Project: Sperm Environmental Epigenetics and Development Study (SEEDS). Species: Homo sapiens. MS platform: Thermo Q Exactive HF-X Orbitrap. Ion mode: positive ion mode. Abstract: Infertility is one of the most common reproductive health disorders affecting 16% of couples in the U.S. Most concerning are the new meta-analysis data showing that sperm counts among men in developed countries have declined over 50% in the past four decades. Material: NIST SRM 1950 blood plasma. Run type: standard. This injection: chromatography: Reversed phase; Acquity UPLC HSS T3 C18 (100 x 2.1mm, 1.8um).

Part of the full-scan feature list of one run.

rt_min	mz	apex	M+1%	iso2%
18.93	161.0014	6.6e5	-	-
18.93	160.1333	6.2e5	-	-
18.93	186.0297	6.1e5	-	-
18.93	161.9936	5.6e5	-	-
18.93	211.1305	5.5e5	-	-
18.93	161.0111	5.4e5	-	-
18.93	225.0349	5.1e5	-	-
18.93	141.0312	4.8e5	-	-
18.93	213.1461	4.4e5	-	-
18.96	671.5745	3.8e6	51	-
18.96	429.3729	2.7e6	-	-
18.96	818.6055	9.8e5	-	-
18.96	879.7424	7.4e5	-	-
18.96	82.9449	6.4e5	-	-
18.96	119.9801	4.7e5	-	-
18.96	215.0526	4.6e5	-	-
18.96	180.9888	4.3e5	-	-
18.99	613.4808	6.3e6	47	-
18.99	337.2736	2.4e6	-	-
18.99	370.3549	1.2e6	-	-
18.99	237.1461	7.3e5	-	-
18.99	249.1851	6.1e5	-	-
18.99	156.0015	6.1e5	-	-
18.99	203.9933	6.0e5	-	-
18.99	215.0891	5.9e5	-	-
18.99	129.0911	5.6e5	-	-
18.99	122.9568	5.4e5	-	-
18.99	134.9951	5.3e5	-	-
18.99	91.0543	5.1e5	-	-
18.99	227.1253	4.9e5	-	-
18.99	252.9308	4.6e5	-	-
19.01	563.4651	6.6e6	41	-
19.01	87.0820	6.6e5	-	-
19.01	240.1651	6.3e5	-	-
19.04	834.5996	9.0e6	47	-
19.04	746.6067	5.1e6	42	-
19.04	434.7717	1.7e6	-	-
19.04	768.5887	1.5e6	-	-
19.07	166.9814	2.8e6	-	-
19.07	435.2709	2.3e6	50	-
19.07	796.6229	2.0e6	-	-
19.07	218.1080	5.4e5	-	-
19.09	794.6069	3.4e6	-	-
19.12	759.6382	9.3e6	48	10
19.12	752.5596	5.8e6	-	-
19.12	781.6204	3.4e6	43	-
19.12	408.2820	8.6e5	-	-
19.14	784.5839	3.2e6	-	-
19.14	158.9745	5.7e5	-	-
19.14	238.0246	4.9e5	-	-
19.17	762.6016	6.0e6	54	-
19.17	671.5745	3.1e6	-	-
19.17	770.6069	2.2e6	-	-
19.17	209.1148	6.8e5	-	-
19.17	255.1566	6.1e5	-	-
19.17	191.0213	5.5e5	-	-
19.17	88.9684	5.4e5	-	-
19.17	184.9512	4.9e5	-	-
19.20	150.1127	5.1e5	-	-
19.20	319.9569	5.1e5	-	-
19.22	313.2737	3.8e6	-	-
19.22	166.9923	5.9e5	-	-
19.22	164.9897	5.3e5	-	-
19.25	213.0733	5.9e5	-	-
19.28	796.6228	7.4e6	46	-
19.28	818.6046	3.0e6	-	-
19.33	785.6542	1.0e7	45	14
19.33	810.5997	8.4e6	47	-
19.33	421.2901	4.0e6	66	-
19.33	807.6363	3.7e6	49	-
19.33	506.3611	2.6e6	-	-
19.33	423.2707	1.9e6	-	-
19.33	420.2897	1.2e6	-	-
19.36	838.6334	1.6e6	-	-
